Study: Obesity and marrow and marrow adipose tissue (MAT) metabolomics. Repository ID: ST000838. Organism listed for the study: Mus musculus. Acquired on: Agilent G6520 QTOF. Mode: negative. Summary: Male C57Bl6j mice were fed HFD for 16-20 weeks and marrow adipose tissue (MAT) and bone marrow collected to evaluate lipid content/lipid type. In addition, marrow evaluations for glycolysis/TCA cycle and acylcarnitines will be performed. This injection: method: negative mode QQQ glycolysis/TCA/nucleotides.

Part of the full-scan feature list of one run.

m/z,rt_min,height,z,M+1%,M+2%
418.237,26.80,1.1e3,-,-,-
664.332,26.80,8.3e2,-,-,-
209.066,26.80,8.3e2,-,-,-
294.892,26.82,1.2e3,-,-,-
517.278,26.84,1.6e3,-,-,-
212.931,26.84,8.1e2,-,-,-
530.318,26.85,2.1e3,-,-,-
388.973,26.85,9.1e2,-,-,-
506.295,26.85,8.8e2,-,-,-
514.294,26.87,8.7e2,-,-,-
309.106,26.87,7.8e2,-,-,-
435.283,26.89,1.2e3,-,-,-
256.240,26.89,8.8e2,-,-,-
253.021,26.89,8.7e2,-,-,-
459.306,26.90,1.4e3,-,-,-
699.360,26.90,1.2e3,-,-,-
438.968,26.90,1.1e3,-,-,-
516.292,26.90,1.0e3,-,-,-
174.060,26.90,9.3e2,-,-,-
418.233,26.92,1.5e3,-,-,-
673.346,26.92,1.4e3,-,-,-
477.274,26.92,1.1e3,-,-,-
472.251,26.94,1.6e3,-,-,-
504.299,26.95,2.2e3,-,-,-
432.260,26.95,9.8e2,-,-,-
401.199,26.95,8.1e2,-,-,-
607.358,26.95,7.7e2,-,-,-
530.320,26.97,2.3e3,-,-,-
447.275,26.97,1.6e3,-,-,-
329.094,26.97,9.0e2,-,-,-
729.358,26.97,8.4e2,-,-,-
275.107,26.97,7.8e2,-,-,-
513.298,26.99,2.3e3,-,-,-
490.284,26.99,2.0e3,-,-,-
419.276,26.99,1.1e3,-,-,-
341.033,26.99,8.8e2,-,-,-
544.302,26.99,7.8e2,-,-,-
532.321,27.00,1.7e3,-,-,-
180.990,27.00,1.2e3,-,-,-
488.964,27.00,1.2e3,-,-,-
